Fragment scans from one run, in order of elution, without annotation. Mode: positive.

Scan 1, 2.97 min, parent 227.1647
strong (>30%): 209.1562
medium (5-30%): 85.0666 109.0984 121.0724 125.0977 127.1108 169.1275 173.1402 191.1413 210.1533

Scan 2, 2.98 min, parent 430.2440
strong (>30%): 216.1247 430.2442
medium (5-30%): 106.0516 123.1144 159.0651 160.0663 217.1254 227.1020 265.1877 385.2245

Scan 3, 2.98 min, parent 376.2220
strong (>30%): 166.0885 376.2253
medium (5-30%): 183.1511 211.1467 217.1305 228.1167 261.1633 263.1377 279.1881 342.2618

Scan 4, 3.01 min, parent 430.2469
strong (>30%): 216.1259 430.2456
medium (5-30%): 130.0642 176.0884 185.0739 219.1398 241.1183 260.1083 292.1578 413.2630

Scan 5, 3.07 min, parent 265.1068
strong (>30%): 173.0577 205.0909 217.0831
medium (5-30%): 132.1008 185.1162 187.0698 190.0609 195.1287 220.1790 235.1048

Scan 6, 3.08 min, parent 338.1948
strong (>30%): 338.1944
medium (5-30%): 89.0605 185.0999 262.1349 277.1002 301.1385 307.9917 318.1735 320.1907 336.1776

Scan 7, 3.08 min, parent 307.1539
strong (>30%): 307.1581
medium (5-30%): 175.0662 178.0948 244.1507 305.1357
weak (<5%): 168.0668 276.8747 305.1590

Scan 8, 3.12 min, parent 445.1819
strong (>30%): 445.1839
medium (5-30%): 99.0422 130.0456 140.1386 169.1710 195.1180 201.1266 229.0744 307.1149 316.1047

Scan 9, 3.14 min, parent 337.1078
strong (>30%): 337.1040
medium (5-30%): 93.0338 124.0873 153.0993 183.1072 187.0784 295.2011 309.1753 312.1855 335.1935

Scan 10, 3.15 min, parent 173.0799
strong (>30%): 173.0834
medium (5-30%): 149.9405 150.0158 155.1041 167.9602

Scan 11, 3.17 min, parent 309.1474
strong (>30%): 291.1359 309.1460
medium (5-30%): 181.0425 202.0799 239.0777 263.1672 271.2084 273.1301 292.1375 307.1570

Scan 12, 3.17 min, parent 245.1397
strong (>30%): 197.0818 245.1407
medium (5-30%): 167.0361 167.0615 191.1072 192.1113 198.1848 227.1339 228.1643 229.1139

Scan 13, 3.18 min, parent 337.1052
strong (>30%): 335.1891 337.1082
medium (5-30%): 85.0832 137.0980 166.0864 169.0824 172.0945 185.0993 277.1123 313.2151

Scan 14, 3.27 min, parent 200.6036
strong (>30%): 84.9300 87.0615 155.1021

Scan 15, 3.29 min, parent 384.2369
strong (>30%): 384.2371
medium (5-30%): 96.0582 97.0276 130.0645 199.1286 274.1661 322.1681 356.1586 368.2411 382.2238

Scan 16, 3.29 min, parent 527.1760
strong (>30%): 181.0495 185.0802
medium (5-30%): 86.0928 120.0807 182.0546 199.0601 234.0839 325.0925 343.1094 362.2493

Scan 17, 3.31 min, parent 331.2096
strong (>30%): 331.2101
medium (5-30%): 139.0506 149.0571 191.0659 211.1472 218.0941 233.1307 268.1873 284.1320 329.1856

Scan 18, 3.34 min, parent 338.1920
strong (>30%): 338.1921
medium (5-30%): 99.0791 197.1360 215.0760 278.2194 304.1914 310.2449 311.1748 320.1780 336.1313

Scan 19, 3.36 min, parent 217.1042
strong (>30%): 198.1467 217.1057
medium (5-30%): 82.9468 100.0726 153.1285

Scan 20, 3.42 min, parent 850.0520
strong (>30%): 807.9935 850.0411
medium (5-30%): 523.9464 675.9778 808.9991
weak (<5%): 175.0885 245.9389 563.9728 655.9762

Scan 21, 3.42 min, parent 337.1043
strong (>30%): 337.1008
medium (5-30%): 167.1124 196.0970 238.1796 248.2058 281.1289 291.1253 321.2109 322.1276 335.1888

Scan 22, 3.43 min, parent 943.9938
strong (>30%): 461.1556 943.9903
medium (5-30%): 203.0718 205.0444 239.0734 407.2638 494.3231 495.0791 508.2380 591.0084

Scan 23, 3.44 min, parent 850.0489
strong (>30%): 807.9993 850.0504
medium (5-30%): 228.9055 299.9240 317.9370 337.9508 339.9418 391.9355 675.9778 809.0064

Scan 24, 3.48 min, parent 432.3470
strong (>30%): 432.3526
medium (5-30%): 101.0587 159.0941 160.0773 183.0986 245.1497 257.0656 328.2422 329.1694 333.2076

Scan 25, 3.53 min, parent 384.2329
strong (>30%): 112.0851 149.1305 226.1531 267.2139 290.2128 315.2085 323.2297 361.0417 365.1889 382.2274

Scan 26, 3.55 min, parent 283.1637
strong (>30%): 223.1278 283.1605
medium (5-30%): 176.0849 200.1105 209.1857 223.1793 225.1349 247.1684 247.2103 281.1329

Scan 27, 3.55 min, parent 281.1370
strong (>30%): 223.1290 281.1370
medium (5-30%): 95.0473 162.0585 216.1218 217.1177 221.1958 261.2197 275.2075 276.2306

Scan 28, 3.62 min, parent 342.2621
strong (>30%): 342.2644
medium (5-30%): 152.0662 193.1283 203.1082 223.1785 240.2336 263.0914 281.1804 326.2266 340.0576

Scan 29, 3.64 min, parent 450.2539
strong (>30%): 293.2096
medium (5-30%): 139.1169 155.1028 161.0945 180.1085 221.0403 294.2156 312.2250 316.1346 450.2547

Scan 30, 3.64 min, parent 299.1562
strong (>30%): 90.0590 164.0794 197.0658 221.2302 222.1580 247.0852 257.2482 257.2822 265.1541 299.1601

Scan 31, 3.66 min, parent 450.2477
strong (>30%): 131.0706 157.1041 194.1190 195.1131 195.1355 288.0532 293.2095 311.1818 389.2496 448.2844

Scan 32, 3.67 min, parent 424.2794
strong (>30%): 424.2787
medium (5-30%): 110.0749 151.1081 161.0078 303.1912 347.1612 355.1974 356.1442 364.2271 422.2634

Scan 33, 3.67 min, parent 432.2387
strong (>30%): 293.2142 311.2179 415.2408 432.2426
medium (5-30%): 120.0805 125.0600 167.1062 173.1192 319.2123 430.2342

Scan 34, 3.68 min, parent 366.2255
strong (>30%): 117.0915 366.2213
medium (5-30%): 86.0084 89.0597 101.0578 130.0573 175.1382 183.0974 220.1353 225.1241

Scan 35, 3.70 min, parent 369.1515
strong (>30%): 369.1570
medium (5-30%): 117.0934 127.0645 154.0645 177.1287 233.1665 367.2227
weak (<5%): 160.1284 367.1933 367.2758

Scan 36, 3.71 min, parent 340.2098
strong (>30%): 176.1101 178.1213 249.1836 253.0663 253.1262 262.2151 279.1576 320.2674 321.1711 338.1106

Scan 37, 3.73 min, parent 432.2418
strong (>30%): 139.1141 173.1165 432.2403
medium (5-30%): 222.1515 229.0999 250.1860 293.2106 311.2227 320.1844 401.1653

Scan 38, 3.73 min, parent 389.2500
strong (>30%): 389.2519
medium (5-30%): 181.0910 204.1544 209.1192 245.1392 298.1322 314.1469 321.1407 354.2655 387.2346

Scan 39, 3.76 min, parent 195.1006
strong (>30%): 195.0987
medium (5-30%): 95.0606 144.9978 169.1278

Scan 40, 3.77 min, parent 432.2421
strong (>30%): 432.2393
medium (5-30%): 173.1185 240.1060 293.2087 304.1201 311.2138 325.1900 414.2240
weak (<5%): 310.2469 413.2188

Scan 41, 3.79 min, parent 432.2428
strong (>30%): 432.2428
medium (5-30%): 240.1026 258.1158 286.1114 293.2126 304.1164 311.2232 414.2309
weak (<5%): 209.0815 295.1900

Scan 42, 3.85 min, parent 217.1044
strong (>30%): 145.0121 159.1122 160.0913 173.0897 179.1130 182.1981 211.2039 215.0487

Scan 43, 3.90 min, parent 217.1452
strong (>30%): 217.1435
weak (<5%): 97.2250

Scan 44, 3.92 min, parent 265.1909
strong (>30%): 187.1440 265.1874
medium (5-30%): 97.0633 107.0889 122.0663 161.1363 165.1495 188.1503 204.1813 222.1831

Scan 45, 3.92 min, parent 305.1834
strong (>30%): 245.1503
medium (5-30%): 179.0555 219.0587 219.1061 246.1574 252.0763 265.1049 285.0780 303.1589 303.2360

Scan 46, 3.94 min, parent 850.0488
strong (>30%): 807.9985 850.0504
medium (5-30%): 259.9748 342.9575 431.9507 563.9620 675.9763 808.9981
weak (<5%): 368.7260 625.1615

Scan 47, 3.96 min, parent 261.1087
strong (>30%): 149.1328 175.0341 175.1214 246.1382
medium (5-30%): 160.9759 214.9428

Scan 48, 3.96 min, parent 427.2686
strong (>30%): 427.2657
medium (5-30%): 114.0865 171.0707 299.2123 325.2078 337.1919 367.2477 411.2457 425.2485 425.2722

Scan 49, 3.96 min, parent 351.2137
strong (>30%): 351.2118
medium (5-30%): 107.0867 150.1430 177.1696 198.0796 235.1695 242.0782 304.1838 305.9761 349.2906

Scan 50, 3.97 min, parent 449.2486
strong (>30%): 311.2224
medium (5-30%): 122.0250 123.1174 173.1176 228.1591 245.1359 293.2189 404.2969 447.2477 447.2868

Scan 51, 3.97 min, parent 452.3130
strong (>30%): 452.3115
medium (5-30%): 112.0774 114.0848 122.0314 156.0708 173.1152 263.1004 311.2248 312.2274 375.2156

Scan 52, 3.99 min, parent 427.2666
strong (>30%): 425.2813 427.2633
medium (5-30%): 109.0599 135.1017 139.0488 200.2039 278.1063 299.0787 336.2085 370.1518

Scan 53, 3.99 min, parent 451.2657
strong (>30%): 311.2183 449.2416 451.2674
medium (5-30%): 128.0674 179.1172 249.1518 251.1240 305.1332 413.2345 432.2144

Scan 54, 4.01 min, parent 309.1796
strong (>30%): 309.1789
medium (5-30%): 137.0928 139.1173
weak (<5%): 173.1295 209.1186 257.1455 270.2065 273.1406 287.0311 296.2328

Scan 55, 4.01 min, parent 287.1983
strong (>30%): 119.1072 287.1951
medium (5-30%): 93.0668 99.0439 101.0941 167.0786 243.2041 269.1514 270.2056 285.2817

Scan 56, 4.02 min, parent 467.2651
strong (>30%): 117.0900 175.0775 195.1376 209.1538 251.1222 251.1677 252.1239 391.2179 405.2575 449.2496

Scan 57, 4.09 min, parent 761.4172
strong (>30%): 166.0836 383.2731 401.2880 419.2972 437.3053
medium (5-30%): 287.1924 402.3317 420.3091 438.3176 599.3643

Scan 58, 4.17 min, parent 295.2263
strong (>30%): 189.1129 277.2138 278.2190 295.2295
medium (5-30%): 97.1032 167.1429 193.1253 195.1373 249.2285 261.1750

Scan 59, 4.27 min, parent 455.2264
strong (>30%): 455.2261
medium (5-30%): 120.0820 212.1013 226.1844 239.1236 249.1179 267.1187 267.1819 452.2714 453.2529

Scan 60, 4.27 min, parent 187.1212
strong (>30%): 187.1177
medium (5-30%): 105.0339 127.1153 171.0751

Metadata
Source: Homo sapiens
Mass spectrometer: maXis
Preparation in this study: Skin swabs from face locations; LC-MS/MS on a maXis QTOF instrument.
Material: facial skin swab
Treatment: Colgate facial cleanser
Time: day 14, 4 hours after use
Title: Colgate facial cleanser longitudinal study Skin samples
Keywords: Facial cleanser, skin, temporal
